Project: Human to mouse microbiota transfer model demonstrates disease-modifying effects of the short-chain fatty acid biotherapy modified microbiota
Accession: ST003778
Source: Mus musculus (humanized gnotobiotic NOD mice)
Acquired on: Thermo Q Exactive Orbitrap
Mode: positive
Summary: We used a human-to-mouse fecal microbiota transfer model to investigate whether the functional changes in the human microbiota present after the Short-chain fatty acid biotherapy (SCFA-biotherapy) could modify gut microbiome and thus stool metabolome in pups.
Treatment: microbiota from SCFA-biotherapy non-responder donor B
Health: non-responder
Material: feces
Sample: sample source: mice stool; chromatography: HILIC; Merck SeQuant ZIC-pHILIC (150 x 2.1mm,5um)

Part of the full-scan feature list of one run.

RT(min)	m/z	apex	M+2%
12.07	231.1072	1.8e6	-
12.08	164.0923	5.6e6	-
12.08	168.0660	5.4e6	-
12.08	260.1973	3.8e6	-
12.08	255.1081	2.3e6	-
12.08	154.0502	2.2e6	-
12.08	217.1553	1.4e6	-
12.08	293.1501	1.3e6	-
12.08	396.1860	1.2e6	-
12.08	278.0927	1.2e6	-
12.10	213.1239	3.8e6	-
12.10	352.1512	2.2e6	-
12.10	313.1761	1.9e6	-
12.10	209.0539	1.7e6	-
12.10	246.0601	1.3e6	-
12.10	359.1817	1.2e6	-
12.11	170.0929	2.5e6	-
12.11	169.0612	1.3e6	-
12.13	281.1503	3.6e6	-
12.13	363.1404	3.4e6	-
12.13	235.1086	2.7e6	-
12.13	368.1915	1.5e6	-
12.13	211.1447	1.3e6	-
12.13	364.1606	1.3e6	-
12.13	401.1664	1.2e6	-
12.14	304.1375	5.8e6	-
12.14	187.0719	4.8e6	-
12.14	218.1390	2.3e6	-
12.14	209.0927	1.3e6	-
12.14	309.1438	1.3e6	-
12.16	325.1009	2.3e6	-
12.16	328.1025	1.2e6	-
12.17	255.0971	2.5e6	-
12.17	287.1602	2.3e6	-
12.17	303.1554	1.2e6	-
12.19	228.0332	1.6e6	-
12.20	203.1032	5.1e6	-
12.20	318.0814	4.4e6	-
12.20	421.1828	2.4e6	-
12.20	404.1659	1.6e6	-
12.20	314.1600	1.3e6	-
12.22	344.1331	2.7e6	-
12.22	210.1131	2.1e6	-
12.22	445.2452	1.3e6	-
12.23	397.1358	2.2e6	-
12.23	271.1410	2.1e6	-
12.25	280.1047	5.6e6	-
12.25	411.0573	4.2e6	-
12.25	173.0426	3.3e6	-
12.25	286.1423	2.8e6	-
12.25	310.1303	1.7e6	-
12.25	396.1516	1.5e6	-
12.25	374.0411	1.3e6	-
12.25	433.0395	1.3e6	-
12.25	387.1766	1.2e6	-
12.26	296.1137	3.6e6	-
12.26	276.1084	2.6e6	-
12.26	407.1053	1.8e6	-
12.28	204.1237	6.1e6	-
12.28	203.1396	3.8e6	-
12.28	339.1177	1.9e6	-
12.29	302.1222	1.4e6	-
12.29	256.1662	1.2e6	-
12.29	209.1290	1.2e6	-
12.31	289.1531	5.3e6	-
12.31	332.1710	2.4e6	-
12.31	214.1192	2.2e6	-
12.31	317.0847	2.0e6	-
12.31	194.1029	1.8e6	-
12.31	225.0744	1.8e6	-
12.31	388.2558	1.5e6	-
12.31	493.1743	1.3e6	-
12.32	339.1544	6.1e6	-
12.32	241.1297	5.2e6	-
12.32	371.1946	4.2e6	-
12.32	304.1525	2.8e6	-
12.32	222.0768	1.5e6	-
12.34	254.1502	3.3e6	-
12.34	291.1192	1.6e6	-
12.34	391.1815	1.4e6	-
12.34	222.0877	1.3e6	-
12.35	203.0533	6.1e6	-
12.35	371.1439	4.0e6	-
12.35	193.0903	1.7e6	-
12.35	385.0401	1.7e6	-
12.35	191.1113	1.4e6	-
12.37	357.1794	5.7e6	-
12.37	257.1132	2.9e6	-
12.37	262.0927	2.7e6	-
12.37	349.1112	1.9e6	-
12.37	385.1227	1.3e6	-
12.38	224.1286	2.5e6	-
12.38	247.0797	2.2e6	-
12.38	247.1407	2.1e6	-
12.38	338.1444	1.4e6	-
12.40	288.1917	6.2e6	-
12.40	409.1815	3.3e6	-
12.40	340.1610	2.3e6	-
12.40	240.0977	2.0e6	-
12.40	309.1294	1.5e6	-
12.40	246.1231	1.3e6	-
12.40	309.1083	1.2e6	-
12.41	291.1552	3.5e6	-
12.41	360.1287	1.2e6	-
12.43	336.0669	5.6e6	-
12.43	328.1397	4.1e6	-
12.43	304.1033	3.1e6	-
12.43	383.0432	2.6e6	-
12.43	211.1064	2.3e6	-
12.43	284.1251	2.1e6	-
12.43	425.2402	1.4e6	-
12.43	500.2200	1.4e6	-
12.43	225.1348	1.2e6	-
12.45	299.1219	5.5e6	-
12.45	345.1647	4.5e6	-
12.45	413.1554	3.0e6	-
12.45	372.1438	2.0e6	-
12.45	248.1497	1.7e6	-
12.45	241.1551	1.7e6	-
12.45	411.1383	1.6e6	-
12.45	279.1190	1.5e6	-
12.45	321.1153	1.4e6	-
12.46	234.1343	5.0e6	-
12.46	148.0971	3.7e6	-
12.46	605.1803	2.1e6	-
12.46	275.1606	1.7e6	-
12.46	370.1119	1.7e6	-
12.48	345.1294	3.4e6	-
12.48	253.1552	2.4e6	-
12.48	439.1875	1.4e6	-
12.48	316.1525	1.4e6	-
12.48	195.0769	1.4e6	-
12.49	231.1707	1.5e6	-
12.49	198.1132	1.2e6	-
12.49	356.1342	1.2e6	-
12.51	208.1185	4.4e6	-
12.51	152.0571	2.7e6	-
12.51	366.1313	1.4e6	-
12.51	228.1346	1.3e6	-
12.51	234.9183	1.3e6	-
12.51	241.0820	1.2e6	-
12.52	341.1342	2.0e6	-
12.52	408.1699	1.8e6	-
12.52	167.0917	1.5e6	-
12.52	346.1498	1.3e6	-
12.52	167.0819	1.3e6	-
12.54	214.0716	4.1e6	-
12.54	219.1175	3.4e6	-
12.54	152.0766	2.0e6	-
12.54	565.1559	1.6e6	-
12.55	302.1362	6.1e6	-
12.55	222.0976	6.1e6	-
12.55	116.0612	4.5e6	-
12.55	344.0951	1.3e6	-
12.57	367.1500	2.4e6	-
12.57	183.0963	2.3e6	-
12.57	427.2449	2.3e6	-
12.57	348.1285	2.1e6	-
12.57	244.1297	1.9e6	-
12.57	307.0925	1.6e6	-
12.57	280.1183	1.6e6	-
12.57	168.0657	1.4e6	-
12.57	430.1942	1.4e6	-
12.58	383.1538	3.6e6	-
12.58	473.2846	2.2e6	-
12.58	414.1385	1.2e6	-
12.60	338.0830	1.9e6	-
12.61	116.0852	4.8e6	-
12.61	475.3262	4.4e6	-
12.61	273.0018	3.7e6	-
12.61	201.0877	2.7e6	-
12.61	257.1374	2.0e6	-
12.61	317.1042	1.7e6	-
12.63	116.0625	6.0e6	-
12.63	116.0641	4.7e6	-
12.63	327.1551	3.1e6	-
12.63	116.1024	2.2e6	-
12.63	379.1713	2.0e6	-
12.63	363.1769	1.6e6	-
12.63	359.1619	1.4e6	-
12.63	329.1831	1.3e6	-
12.64	116.0548	4.9e6	-
12.64	116.0821	4.2e6	-
12.64	118.0747	3.3e6	-
12.64	284.0993	2.6e6	-
12.64	176.1285	1.5e6	-
12.66	391.1217	3.6e6	-
12.66	117.0681	2.7e6	-
12.66	349.0972	2.4e6	-
12.66	361.1105	1.7e6	-
12.66	387.1742	1.7e6	-
12.67	224.0558	4.1e6	-
12.67	450.1237	3.4e6	-
12.67	246.0375	3.1e6	-
12.67	200.0276	2.2e6	-
12.67	200.1763	2.0e6	-
12.67	314.2080	1.6e6	-
12.67	411.1757	1.3e6	-
12.67	476.3295	1.3e6	-
12.69	231.1345	3.9e6	-
12.69	289.1392	3.8e6	-
12.69	295.1236	3.5e6	-
12.69	138.0527	3.5e6	-
12.69	229.1549	3.3e6	-
12.69	268.0927	3.3e6	-
12.69	380.1811	2.4e6	-
12.69	327.1916	2.0e6	-
12.69	331.1502	1.6e6	-
12.69	417.1888	1.5e6	-
12.69	217.1551	1.4e6	-
12.69	322.1886	1.4e6	-
12.69	306.0813	1.3e6	-
12.70	173.0926	2.6e6	-
12.70	299.1598	2.3e6	-
12.70	349.1608	2.2e6	-
12.70	385.1609	1.6e6	-
12.70	702.4963	1.4e6	-
12.72	247.1655	2.7e6	-
12.72	233.1134	2.1e6	-
12.72	270.1337	2.1e6	-
12.72	221.1219	2.1e6	-
12.72	421.1627	2.0e6	-
12.72	390.1877	1.7e6	-
12.72	272.0763	1.2e6	-
12.73	245.1135	3.9e6	-
12.73	340.1872	2.6e6	-
12.73	219.1344	2.5e6	-
12.73	366.1769	1.3e6	-
12.75	386.1662	6.0e6	-
12.75	332.0760	5.0e6	-
12.75	439.1871	1.9e6	-
12.75	215.0532	1.5e6	-
12.76	375.1399	5.4e6	-
12.76	198.0879	5.0e6	-
12.76	242.1139	4.8e6	-
12.76	288.2038	4.5e6	-
12.76	195.1134	1.3e6	-
12.78	299.1366	3.0e6	-
12.78	189.0876	2.8e6	-
12.78	249.1339	1.2e6	-
12.79	273.1180	5.9e6	-
12.79	398.1567	4.2e6	-
12.79	259.0922	3.6e6	-
12.79	356.1556	2.5e6	-
12.79	375.1765	2.2e6	-
12.79	371.1066	1.6e6	-
12.81	267.0978	6.2e6	-
12.81	210.1129	5.0e6	-
12.81	365.1729	4.0e6	-
12.81	298.1149	1.8e6	-
12.81	347.1812	1.7e6	-
12.81	157.0805	1.6e6	-
12.82	186.1130	5.2e6	-
12.82	317.2188	2.2e6	-
12.84	331.1145	3.2e6	-
12.84	432.1484	1.8e6	-
12.84	303.1552	1.5e6	-
12.84	116.0861	1.5e6	-
12.84	210.0977	1.2e6	-
12.85	410.1662	2.8e6	-
12.85	143.0819	1.9e6	-
12.85	308.1608	1.7e6	-
12.85	159.0961	1.2e6	-
12.85	243.0974	1.2e6	-
12.87	174.0876	2.8e6	-
12.87	226.0824	2.2e6	-
12.87	263.1241	1.7e6	-
12.87	265.1117	1.4e6	-
12.87	433.0388	1.3e6	-
12.88	397.1219	2.1e6	-
12.88	248.1247	2.0e6	-
12.88	215.1032	1.6e6	-
12.88	418.1982	1.6e6	-
12.88	411.2243	1.6e6	-
12.88	397.1629	1.5e6	-
12.88	234.9182	1.5e6	-
12.90	234.0780	3.5e6	-
12.90	260.1973	2.3e6	-
12.90	344.1934	2.1e6	-
12.90	160.0771	2.0e6	-
12.91	160.1446	5.9e6	-
12.91	256.1183	5.7e6	-
12.91	391.1863	2.3e6	-
12.91	701.4937	2.2e6	-
12.93	269.1133	5.9e6	-
12.93	272.1612	2.1e6	-
12.93	275.1361	1.8e6	-
12.93	291.1390	1.7e6	-
12.93	249.1171	1.5e6	-
12.93	348.1650	1.4e6	-
12.93	196.0592	1.4e6	-
12.93	223.1083	1.2e6	-
12.93	163.1160	1.2e6	-
12.94	347.1250	3.5e6	-
12.94	188.1034	3.4e6	-
12.94	311.1606	3.1e6	-
12.94	350.0963	2.7e6	-
12.94	231.0978	2.5e6	-
12.94	129.1024	2.4e6	-
12.94	288.1436	2.1e6	-
12.94	307.1393	2.0e6	-
12.94	309.1079	1.8e6	-
12.94	319.1622	1.8e6	-
12.94	205.0908	1.5e6	-
12.94	389.1678	1.4e6	-
12.94	254.1239	1.3e6	-
12.94	270.1089	1.2e6	-
12.94	327.1368	1.2e6	-
12.96	332.1936	1.5e6	-
12.96	476.2357	1.3e6	-
12.96	101.0598	1.3e6	-
12.96	396.1863	1.3e6	-
12.97	202.1080	3.6e6	-
12.97	147.0768	1.5e6	-
12.97	287.0943	1.3e6	-
12.97	358.1284	1.2e6	-
12.99	160.0816	3.4e6	-
12.99	227.0644	2.5e6	-
12.99	168.9465	2.3e6	-
12.99	123.0444	1.6e6	-
12.99	231.1454	1.6e6	-
12.99	160.1828	1.3e6	-
13.01	241.0913	4.4e6	-
13.01	323.0644	2.8e6	-
13.01	237.0974	2.5e6	-
13.01	493.1730	2.4e6	-
13.01	352.1605	2.3e6	-
13.01	345.0461	1.6e6	-
13.01	155.0110	1.6e6	-
13.02	192.1090	3.1e6	-
13.02	203.1032	3.0e6	-
13.02	348.1451	2.9e6	-
13.02	318.1171	2.5e6	-
13.02	248.0749	2.1e6	-
13.02	309.1399	1.8e6	-
13.02	471.1923	1.7e6	-
13.02	400.2179	1.6e6	-
13.02	100.0758	1.5e6	-
13.02	261.1087	1.2e6	-
13.02	176.1286	1.2e6	-
13.04	255.1071	5.8e6	-
13.04	161.0923	3.2e6	-
13.04	273.1073	1.9e6	-
13.04	350.1451	1.9e6	-
13.04	278.0927	1.8e6	-
13.04	296.1132	1.5e6	-
13.04	168.0640	1.5e6	-
13.04	254.1387	1.4e6	-
13.05	329.1344	1.7e6	-
13.05	278.1124	1.5e6	-
13.05	234.1086	1.5e6	-
13.05	348.0986	1.2e6	-
13.07	165.0549	4.6e6	-
13.07	175.0582	2.0e6	-
13.07	403.1812	2.0e6	-
13.07	300.1207	1.4e6	-
13.08	183.0851	3.6e6	-
13.08	329.1709	2.7e6	-
13.08	289.1520	2.4e6	-
13.08	204.0981	1.6e6	-
13.08	305.0851	1.6e6	-
13.08	314.1833	1.5e6	-
13.08	344.1543	1.2e6	-
13.08	226.0930	1.2e6	-
13.10	330.1163	5.4e6	-
13.10	282.1198	5.2e6	-
13.10	136.0761	3.8e6	-
13.10	316.1388	1.3e6	-
13.10	394.1706	1.2e6	-
13.11	237.1240	1.3e6	-
13.14	220.0822	4.8e6	-
13.14	390.1072	2.8e6	-
13.14	302.0868	2.5e6	-
13.14	349.1120	2.2e6	-
13.14	345.1785	1.2e6	-
13.14	336.0921	1.2e6	-
13.16	413.0730	1.3e6	-
13.17	314.1092	4.1e6	-
13.17	298.1022	2.9e6	-
13.17	302.1225	2.2e6	-
13.19	400.1725	3.1e6	-
13.19	282.1551	2.6e6	-
13.19	388.1365	1.8e6	-
13.19	286.1765	1.7e6	-
13.20	415.1718	2.4e6	-
13.20	197.0906	2.0e6	-
13.20	225.0373	1.8e6	-
13.20	387.1888	1.6e6	-
13.20	172.0675	1.6e6	-
13.22	244.1184	3.8e6	-
13.22	188.0358	1.9e6	-
13.23	274.1885	3.7e6	-
13.23	212.0595	3.6e6	-
13.23	408.1183	2.6e6	-
13.23	301.1525	2.1e6	-
13.23	230.1391	1.3e6	-
13.25	239.1508	2.9e6	-
13.25	259.1398	1.4e6	-
13.26	206.1393	3.1e6	-
13.28	190.1192	5.0e6	-
